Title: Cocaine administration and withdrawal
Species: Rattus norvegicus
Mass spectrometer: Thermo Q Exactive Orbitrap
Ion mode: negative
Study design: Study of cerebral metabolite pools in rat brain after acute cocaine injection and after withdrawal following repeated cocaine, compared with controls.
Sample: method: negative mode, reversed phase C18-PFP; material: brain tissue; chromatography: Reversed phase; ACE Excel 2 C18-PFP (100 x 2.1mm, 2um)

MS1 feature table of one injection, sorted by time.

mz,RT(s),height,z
847.6,316,1.4e4,-
129.0,316,1.1e4,-
540.3,316,9.8e3,-
699.2,316,8.8e3,-
603.5,316,8.4e3,-
989.3,316,7.9e3,-
951.2,316,4.8e4,-
550.3,316,3.4e4,-
359.3,316,2.7e4,-
551.2,316,2.3e4,-
645.8,316,2.0e4,-
247.3,316,1.8e4,-
635.6,316,1.7e4,-
384.2,316,1.5e4,-
961.2,316,1.2e4,-
454.5,316,1.2e4,-
700.2,316,1.2e4,-
308.3,316,1.1e4,-
119.1,316,6.5e3,-
762.0,316,6.0e3,-
527.0,316,3.1e4,-
889.3,316,2.7e4,-
629.9,316,2.3e4,-
309.2,316,2.2e4,-
685.6,316,1.7e4,-
821.6,316,1.7e4,-
915.1,316,1.7e4,-
393.3,316,1.6e4,-
321.9,316,1.4e4,-
877.7,316,1.2e4,-
668.5,316,1.0e4,-
416.2,316,9.5e3,-
525.7,316,9.3e3,-
832.9,316,8.8e3,-
376.5,316,6.6e3,-
412.9,316,6.1e3,-
395.0,317,5.2e4,-
682.3,317,4.1e4,-
927.3,317,3.7e4,-
91.0,317,3.7e4,-
876.2,317,3.2e4,-
517.7,317,2.7e4,-
314.3,317,2.4e4,-
334.3,317,2.1e4,-
723.0,317,2.0e4,-
363.3,317,1.7e4,-
500.9,317,1.6e4,-
369.3,317,1.5e4,-
560.5,317,1.3e4,-
902.5,317,1.3e4,-
829.7,317,1.2e4,-
727.6,317,1.2e4,-
625.2,317,8.6e3,-
481.8,317,7.8e3,-
445.4,317,4.4e4,-
875.3,317,3.4e4,-
424.8,317,3.0e4,-
490.4,317,2.6e4,-
642.2,317,2.1e4,-
830.4,317,2.0e4,1
640.4,317,1.9e4,-
681.5,317,1.9e4,-
849.2,317,1.7e4,-
409.3,317,1.6e4,-
95.1,317,1.3e4,-
799.4,317,1.1e4,-
587.3,317,1.1e4,-
816.1,317,1.1e4,-
272.2,317,9.9e3,-
658.6,317,3.9e4,-
698.5,317,3.9e4,-
466.5,317,2.6e4,-
536.5,317,2.5e4,-
683.8,317,2.1e4,-
449.3,317,1.7e4,-
471.4,317,1.6e4,-
688.5,317,1.5e4,-
473.5,317,8.9e3,-
637.3,318,3.8e4,-
467.4,318,3.7e4,1
419.4,318,3.4e4,-
367.3,318,1.5e4,-
991.0,318,8.5e3,-
591.3,318,4.0e4,-
496.5,318,3.6e4,-
917.1,318,3.0e4,-
453.8,318,2.8e4,-
810.4,318,2.5e4,-
629.4,318,2.1e4,-
828.6,318,1.1e4,-
469.0,318,9.5e3,-
655.4,319,4.8e4,-
627.2,319,4.4e4,-
894.0,319,4.3e4,-
973.2,319,3.8e4,-
431.0,319,3.2e4,-
375.3,319,3.0e4,-
274.2,319,2.9e4,-
541.3,319,2.9e4,-
408.3,319,2.3e4,-
321.3,319,1.3e4,-
392.3,319,1.1e4,-
867.4,319,2.2e4,-
498.6,319,2.1e4,-
565.6,319,2.1e4,-
294.4,319,1.4e4,-
684.8,319,4.7e4,-
641.0,319,3.4e4,-
407.3,319,2.9e4,-
837.1,319,2.8e4,-
775.5,319,2.7e4,-
846.0,319,2.5e4,-
434.6,319,1.6e4,-
492.8,320,5.1e4,-
871.4,320,4.2e4,-
912.8,320,1.8e4,-
901.6,320,1.8e4,-
519.3,321,5.0e4,-
405.2,321,3.1e4,-
684.5,322,4.1e4,-
716.7,322,4.0e4,-
878.3,322,3.7e4,-
459.5,322,2.2e4,-
672.8,322,4.1e4,-
171.0,322,2.2e4,-
955.7,322,2.2e4,-
573.3,322,1.8e4,-
89.1,322,1.8e4,-
433.1,322,3.2e4,-
870.8,322,2.8e4,-
861.6,323,2.3e4,-
447.3,323,2.0e4,-
371.1,324,3.3e4,-
726.6,324,1.1e4,-
670.4,324,3.8e4,-
368.9,325,5.2e4,-
863.5,325,2.8e4,-
227.4,325,2.6e4,-
702.3,325,5.1e4,-
858.7,325,5.0e4,-
646.6,325,4.3e4,-
390.4,325,3.4e4,-
121.1,325,1.6e4,-
313.3,326,3.2e4,-
425.5,326,2.2e4,-
624.5,326,2.1e4,-
403.5,326,4.8e4,-
994.0,326,2.6e4,-
714.3,327,3.4e4,-
143.1,328,2.2e4,-
366.3,328,5.1e4,-
325.3,328,3.3e4,-
980.8,328,4.6e4,-
435.5,328,1.8e4,-
379.1,329,4.1e4,-
949.9,329,4.0e4,-
930.5,329,2.5e4,-
316.0,329,3.4e4,-
615.5,329,3.4e4,-
895.4,329,3.1e4,-
994.2,329,2.8e4,-
524.6,329,2.7e4,-
277.2,329,1.7e4,-
373.4,329,1.4e4,-
294.3,329,1.2e4,-
911.2,329,3.9e4,1
229.2,329,3.7e4,-
667.0,329,2.8e4,1
849.6,329,2.2e4,-
399.0,329,2.1e4,-
678.1,329,1.7e4,-
532.5,329,1.6e4,-
969.6,329,1.4e4,-
878.5,330,5.0e4,1
377.0,330,4.5e4,-
914.2,330,2.9e4,-
392.5,330,2.1e4,-
199.2,330,1.9e4,-
394.1,330,1.6e4,-
811.7,330,1.2e4,-
211.1,330,1.1e4,-
709.5,330,1.0e4,-
403.4,330,3.1e4,-
588.8,330,2.9e4,-
447.5,330,2.4e4,-
291.2,330,1.6e4,-
814.4,330,1.3e4,-
506.6,330,1.2e4,-
512.7,330,1.2e4,-
581.2,330,1.1e4,-
406.8,330,9.5e3,-
901.3,331,5.2e4,-
577.3,331,4.5e4,-
589.5,331,4.2e4,-
588.4,331,3.4e4,-
944.3,331,2.4e4,-
223.2,331,1.9e4,-
815.7,331,1.7e4,-
425.5,331,1.4e4,-
886.0,331,1.3e4,-
